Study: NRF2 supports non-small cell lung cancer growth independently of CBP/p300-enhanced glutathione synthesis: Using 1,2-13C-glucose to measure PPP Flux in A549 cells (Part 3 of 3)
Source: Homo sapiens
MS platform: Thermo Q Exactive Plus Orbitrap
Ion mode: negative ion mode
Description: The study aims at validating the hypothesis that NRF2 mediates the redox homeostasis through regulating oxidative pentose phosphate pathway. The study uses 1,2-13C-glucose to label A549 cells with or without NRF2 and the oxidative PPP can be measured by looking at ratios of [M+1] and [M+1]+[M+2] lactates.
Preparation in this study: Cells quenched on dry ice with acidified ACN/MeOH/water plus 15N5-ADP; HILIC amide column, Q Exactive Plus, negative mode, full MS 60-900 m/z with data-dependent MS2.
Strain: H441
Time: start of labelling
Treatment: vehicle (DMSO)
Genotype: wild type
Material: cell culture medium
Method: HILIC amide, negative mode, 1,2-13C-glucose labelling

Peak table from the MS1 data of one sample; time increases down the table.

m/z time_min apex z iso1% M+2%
143.107 1.15 6.7e5 1 9 -
401.088 1.15 3.0e5 1 24 -
227.004 1.15 1.9e5 - - -
213.149 1.15 1.8e5 - - -
307.013 1.15 1.3e5 - - -
226.006 1.15 2.4e5 - - -
106.040 1.16 8.0e5 - - -
248.952 1.16 1.2e5 - - -
253.144 1.16 1.3e5 - - -
146.907 1.16 1.2e5 - - -
278.995 1.16 9.8e4 - - -
119.034 1.17 1.3e6 - - -
129.055 1.17 8.1e5 1 6 -
248.846 1.17 5.4e5 - - -
199.133 1.17 2.0e5 - - -
151.042 1.17 1.3e5 - - -
314.995 1.17 1.1e5 - - -
398.124 1.17 9.8e4 - - -
169.877 1.17 2.3e5 - - -
167.019 1.17 1.0e5 - - -
116.968 1.18 1.0e5 - - -
99.924 1.19 2.3e5 - - -
127.000 1.19 9.7e5 - - -
91.029 1.19 6.5e5 1 8 -
116.923 1.19 1.3e5 - - -
176.843 1.19 1.2e5 - - -
248.990 1.20 2.9e5 - - -
134.046 1.21 7.0e5 - - -
116.024 1.21 1.4e5 - - -
115.003 1.21 4.5e5 - - -
114.933 1.22 1.2e6 - - -
119.016 1.22 1.2e6 - - -
129.091 1.22 1.1e6 - - -
135.970 1.22 1.0e6 - - -
267.091 1.22 8.6e5 - - -
95.951 1.22 2.5e5 - - -
185.118 1.22 2.3e5 - - -
112.954 1.22 2.2e5 - - -
133.991 1.22 2.1e5 - - -
149.994 1.22 1.9e5 - - -
237.952 1.22 1.3e5 - - -
251.059 1.22 1.2e5 - - -
127.947 1.22 1.0e5 - - -
249.100 1.22 5.3e5 - - -
99.925 1.22 3.2e5 - - -
265.075 1.23 9.4e5 1 11 5
118.926 1.23 7.3e5 - - -
83.024 1.23 6.2e5 - - -
305.082 1.23 1.9e5 1 28 -
256.961 1.23 1.5e5 - - -
350.861 1.23 1.5e5 - - -
94.994 1.23 1.4e5 - - -
130.094 1.23 1.0e5 - - -
270.208 1.23 2.2e5 - - -
215.165 1.23 9.6e4 - - -
389.027 1.24 1.9e5 - - -
295.155 1.24 1.6e5 - - -
431.022 1.24 1.1e5 - - -
354.086 1.24 9.7e4 - - -
289.102 1.25 1.2e6 1 16 -
231.135 1.25 7.5e5 1 11 -
396.087 1.25 6.4e5 - - -
215.014 1.25 5.9e5 - - -
136.990 1.25 3.0e5 - - -
171.113 1.25 2.9e5 - - -
507.057 1.25 2.7e5 - - -
101.034 1.25 2.1e5 - - -
217.119 1.25 2.0e5 - - -
217.011 1.25 1.9e5 - - -
443.958 1.25 1.8e5 - - -
200.999 1.25 1.4e5 - - -
471.126 1.25 1.4e5 - - -
418.069 1.25 1.2e5 - - -
498.290 1.25 1.1e5 - - -
392.229 1.25 1.0e5 - - -
329.233 1.25 8.6e5 1 24 -
248.846 1.25 4.6e5 - - -
101.023 1.25 2.4e5 - - -
211.097 1.25 1.9e5 - - -
415.095 1.25 1.7e5 - - -
429.080 1.25 1.7e5 - - -
127.075 1.25 1.2e5 - - -
88.011 1.25 1.2e5 - - -
168.102 1.25 9.8e4 - - -
115.039 1.26 3.7e5 - - -
255.114 1.26 2.4e5 - - -
425.124 1.26 1.9e5 - - -
124.990 1.26 1.8e5 - - -
68.013 1.26 1.4e5 - - -
356.972 1.26 1.3e5 - - -
135.044 1.26 1.2e5 - - -
187.133 1.26 1.1e5 - - -
113.034 1.26 9.9e4 - - -
327.087 1.26 9.8e4 - - -
307.112 1.26 4.1e5 - - -
383.991 1.26 2.7e5 - - -
118.932 1.26 2.5e5 - - -
327.057 1.26 1.4e5 - - -
61.985 1.26 1.0e5 - - -
134.046 1.27 8.1e5 1 8 -
101.060 1.27 6.5e5 - - -
330.032 1.27 5.1e5 - - -
95.024 1.27 1.4e5 - - -
187.061 1.27 1.2e5 - - -
303.013 1.27 1.9e5 - - -
60.031 1.27 1.4e5 - - -
342.102 1.27 1.3e5 - - -
75.008 1.27 1.2e5 - - -
130.956 1.27 1.0e5 - - -
250.981 1.27 9.9e4 - - -
174.954 1.27 9.5e4 - - -
278.001 1.28 2.4e5 - - -
169.877 1.28 2.4e5 - - -
350.861 1.28 2.2e5 - - -
314.930 1.28 2.1e5 - - -
126.904 1.28 1.7e5 - - -
274.881 1.28 1.4e5 - - -
305.172 1.28 1.3e5 - - -
209.934 1.28 1.1e5 - - -
153.030 1.28 1.0e5 - - -
272.883 1.28 1.3e6 - - -
114.933 1.28 1.1e6 - - -
172.957 1.28 1.1e6 - - -
134.046 1.28 8.2e5 - - -
129.018 1.28 5.9e5 - - -
249.099 1.28 4.5e5 - - -
210.931 1.28 4.1e5 - - -
116.968 1.28 1.9e5 - - -
201.025 1.28 1.8e5 - - -
85.028 1.28 1.8e5 - - -
116.923 1.28 1.6e5 - - -
232.979 1.28 1.6e5 - - -
290.894 1.28 1.4e5 - - -
273.883 1.29 2.8e5 - - -
169.123 1.29 1.2e5 - - -
169.877 1.29 2.3e5 - - -
134.035 1.29 1.6e5 - - -
154.946 1.29 1.6e5 - - -
286.912 1.30 2.2e5 - - -
119.946 1.30 1.7e5 - - -
213.055 1.30 1.4e5 - - -
235.953 1.30 9.9e5 - - -
313.931 1.30 4.0e5 - - -
196.994 1.30 2.5e5 - - -
156.004 1.30 1.7e5 - - -
134.046 1.31 7.8e5 - - -
270.889 1.31 9.7e4 - - -
123.901 1.32 1.7e5 - - -
159.938 1.33 3.4e5 - - -
132.922 1.33 4.8e5 - - -
99.924 1.33 2.6e5 - - -
248.846 1.34 5.3e5 - - -
116.886 1.34 1.9e5 - - -
145.050 1.34 1.4e5 - - -
157.050 1.34 1.1e5 - - -
116.923 1.34 1.8e5 - - -
248.952 1.34 1.3e5 - - -
107.035 1.35 1.7e5 - - -
132.056 1.35 1.2e5 - - -
124.051 1.35 1.0e5 - - -
248.985 1.35 7.1e5 - - -
134.046 1.36 7.5e5 - - -
213.825 1.36 3.0e5 - - -
116.968 1.36 1.4e5 - - -
268.740 1.36 1.3e5 - - -
213.783 1.36 1.3e5 - - -
62.003 1.36 9.5e4 - - -
78.918 1.37 1.5e6 - - -
249.100 1.37 5.1e5 - - -
116.933 1.37 2.4e5 - - -
215.824 1.37 1.9e5 - - -
248.948 1.37 9.9e4 - - -
180.841 1.37 6.0e5 - - -
436.796 1.38 4.4e5 - - -
438.794 1.38 2.2e5 - - -
348.899 1.38 9.7e4 - - -
259.731 1.38 1.3e5 - - -
121.028 1.38 1.1e6 - - -
252.884 1.38 4.0e5 - - -
254.882 1.38 3.9e5 - - -
163.896 1.38 3.3e5 - - -
165.894 1.38 2.9e5 - - -
211.827 1.38 2.2e5 - - -
257.733 1.38 1.1e5 - - -
330.862 1.38 9.8e4 - - -
178.843 1.39 6.2e5 - - -
99.925 1.39 2.7e5 - - -
266.741 1.39 1.8e5 - - -
119.034 1.39 1.4e6 - - -
78.918 1.39 1.3e6 - - -
434.797 1.41 2.4e5 - - -
101.023 1.43 1.4e5 - - -
197.093 1.43 9.9e4 - - -
114.933 1.43 1.2e6 - - -
134.046 1.43 8.6e5 - - -
99.925 1.43 2.5e5 - - -
116.886 1.43 1.9e5 - - -
122.032 1.43 1.1e5 - - -
248.846 1.43 5.8e5 - - -
248.998 1.44 1.1e5 - - -
107.043 1.44 1.2e5 - - -
82.040 1.44 9.7e4 - - -
116.923 1.45 1.5e5 - - -
169.877 1.45 1.4e5 - - -
101.034 1.45 1.1e5 - - -
249.100 1.46 5.3e5 - - -
116.968 1.46 1.6e5 - - -
156.944 1.46 1.4e5 - - -
62.003 1.46 1.1e5 - - -
121.028 1.48 7.8e5 - - -
157.086 1.48 2.2e5 - - -
168.998 1.49 2.8e5 - - -
287.984 1.49 1.0e5 - - -
606.851 1.49 1.0e5 - - -
248.847 1.49 5.2e5 - - -
118.932 1.49 2.0e5 - - -
192.883 1.49 1.3e5 - - -
72.992 1.50 3.2e5 - - -
61.971 1.50 1.1e5 - - -
130.956 1.50 1.1e5 - - -
256.961 1.50 1.6e5 - - -
172.957 1.52 7.3e5 - - -
228.160 1.52 1.8e5 - - -
116.923 1.52 1.7e5 - - -
119.946 1.52 1.5e5 - - -
381.882 1.53 6.8e5 - - -
249.100 1.53 5.7e5 - - -
116.968 1.53 1.7e5 - - -
248.994 1.53 1.5e5 - - -
248.948 1.53 1.0e5 - - -
248.991 1.53 3.0e5 - - -
155.070 1.53 3.0e5 - - -
111.080 1.53 1.2e5 - - -
114.933 1.55 1.2e6 - - -
248.846 1.55 5.7e5 - - -
142.019 1.55 3.1e5 - - -
99.925 1.55 2.7e5 - - -
100.003 1.55 2.1e5 - - -
116.886 1.55 1.7e5 - - -
213.982 1.55 1.6e5 - - -
132.899 1.55 1.4e5 - - -
146.907 1.55 1.2e5 - - -
61.971 1.55 1.1e5 - - -
119.016 1.57 1.3e6 - - -
91.029 1.57 6.9e5 - - -
116.923 1.57 1.5e5 - - -
95.024 1.58 1.5e5 - - -
137.023 1.58 1.3e5 - - -
169.877 1.59 2.5e5 - - -
137.985 1.60 9.6e4 - - -
99.925 1.61 2.8e5 - - -
371.255 1.61 2.5e5 1 23 -
425.124 1.61 1.3e5 - - -
111.019 1.62 1.9e5 - - -
248.952 1.62 1.5e5 - - -
75.007 1.62 1.4e5 - - -
172.957 1.62 7.4e5 - - -
130.991 1.62 6.7e5 - - -
249.099 1.62 5.8e5 - - -
136.990 1.62 2.1e5 - - -
125.042 1.62 1.7e5 - - -
190.883 1.62 1.4e5 - - -
434.251 1.62 1.2e5 - - -
173.118 1.62 1.1e5 - - -
310.902 1.62 1.1e5 - - -
248.948 1.63 1.0e5 - - -
119.975 1.63 1.0e5 - - -
179.037 1.64 9.7e5 - - -
156.990 1.64 8.8e5 - - -
248.846 1.64 5.2e5 - - -
135.970 1.64 1.0e6 - - -
134.046 1.64 8.1e5 - - -
249.970 1.64 7.6e5 - - -
248.963 1.64 7.1e5 - - -
248.987 1.64 6.9e5 - - -
248.956 1.64 3.3e5 - - -
209.045 1.64 2.2e5 - - -
124.000 1.64 2.2e5 - - -
115.003 1.64 2.1e5 - - -
248.994 1.64 1.5e5 - - -
392.847 1.64 1.4e5 - - -
390.848 1.64 1.4e5 - - -
75.008 1.64 1.3e5 - - -
158.988 1.64 9.6e4 - - -
60.017 1.66 3.0e5 - - -
109.040 1.66 5.0e5 1 6 -
107.035 1.66 2.4e5 - - -
145.050 1.66 1.8e5 - - -
124.051 1.66 1.6e5 - - -
92.024 1.66 1.6e5 - - -
132.056 1.66 1.6e5 - - -
131.034 1.66 1.3e5 - - -
68.013 1.66 1.3e5 - - -
118.040 1.66 1.1e5 - - -
116.886 1.68 1.7e5 - - -
142.019 1.69 3.2e5 - - -
172.021 1.69 1.9e5 - - -
116.923 1.69 1.6e5 - - -
248.998 1.69 1.2e5 - - -
214.144 1.69 1.7e5 - - -
150.048 1.69 1.5e5 - - -
137.035 1.69 1.2e5 - - -
249.100 1.70 5.3e5 - - -
203.026 1.70 1.8e5 - - -
263.984 1.70 1.2e5 - - -
89.014 1.70 2.8e5 - - -
239.068 1.70 9.8e4 - - -
100.932 1.71 4.0e5 - - -
279.160 1.71 1.8e5 - - -
248.952 1.71 1.7e5 - - -
237.952 1.71 1.1e5 - - -
135.970 1.71 1.0e6 - - -
248.960 1.71 7.6e5 - - -
114.027 1.71 5.4e5 - - -
215.023 1.71 3.7e5 - - -
62.243 1.71 3.2e5 - - -
132.037 1.71 3.2e5 - - -
87.008 1.71 2.9e5 - - -
248.991 1.71 2.7e5 - - -
179.046 1.71 2.6e5 - - -
88.011 1.71 1.8e5 - - -
174.996 1.71 1.8e5 - - -
302.055 1.71 1.3e5 - - -
113.023 1.71 1.0e5 - - -
128.034 1.71 1.0e5 - - -
383.881 1.72 6.2e5 - - -
101.023 1.72 5.8e5 1 8 -
248.846 1.72 4.9e5 - - -
132.922 1.72 4.8e5 - - -
167.877 1.72 3.3e5 - - -
169.877 1.72 2.1e5 - - -
248.994 1.72 1.4e5 - - -
222.968 1.72 1.3e5 - - -
61.019 1.72 1.3e5 - - -
217.020 1.72 1.2e5 - - -
192.066 1.75 5.3e5 1 13 -
118.932 1.75 1.8e5 - - -
71.013 1.75 1.5e5 - - -
94.980 1.75 1.1e6 - - -
99.925 1.76 2.4e5 - - -
169.877 1.77 1.8e5 - - -
116.923 1.77 1.2e5 - - -
176.038 1.78 3.3e5 - - -
90.018 1.79 1.5e6 - - -
135.970 1.79 8.9e5 - - -
249.100 1.79 5.0e5 - - -
116.968 1.79 1.6e5 - - -
257.054 1.79 1.1e5 - - -
119.034 1.80 1.3e6 - - -
99.924 1.80 2.1e5 - - -
89.023 1.80 1.8e5 - - -
99.925 1.82 2.8e5 - - -
92.024 1.82 1.9e5 - - -
145.050 1.82 1.5e5 - - -
124.050 1.82 1.3e5 - - -
132.056 1.82 1.2e5 - - -
140.985 1.82 4.8e5 - - -
116.923 1.82 1.4e5 - - -
106.040 1.84 1.2e6 - - -
89.023 1.84 1.7e5 - - -
168.066 1.84 1.2e5 - - -
131.060 1.84 1.0e5 - - -
132.037 1.85 2.4e5 - - -
119.034 1.85 1.3e6 - - -
118.932 1.85 1.8e5 - - -
248.846 1.86 4.9e5 - - -
146.907 1.86 1.3e5 - - -
223.020 1.86 1.3e5 - - -
106.040 1.88 1.5e6 - - -
118.926 1.89 5.3e5 - - -
242.043 1.89 1.2e5 - - -
298.156 1.89 1.1e5 - - -
119.034 1.89 1.4e6 - - -
116.933 1.89 2.4e5 - - -
169.877 1.89 2.0e5 - - -
178.050 1.89 1.7e5 - - -
116.968 1.89 1.5e5 - - -
249.100 1.89 4.7e5 - - -
238.135 1.89 3.6e5 - - -
116.024 1.89 1.0e5 - - -
119.016 1.90 1.2e6 - - -
127.000 1.90 9.7e5 - - -
248.994 1.90 1.6e5 - - -
142.974 1.90 1.3e5 - - -
174.933 1.90 1.2e5 - - -
127.000 1.91 7.2e5 - - -
169.877 1.91 2.1e5 - - -
99.044 1.91 1.2e5 - - -
118.926 1.92 5.7e5 - - -
248.846 1.92 4.2e5 - - -
116.933 1.92 2.3e5 - - -
118.932 1.92 1.6e5 - - -
116.886 1.92 1.4e5 - - -
216.853 1.92 1.1e5 - - -
249.104 1.92 2.4e5 - - -
248.990 1.92 2.4e5 - - -
116.923 1.92 1.3e5 - - -
119.034 1.94 1.1e6 - - -
116.923 1.94 1.4e5 - - -
264.945 1.94 9.9e4 - - -
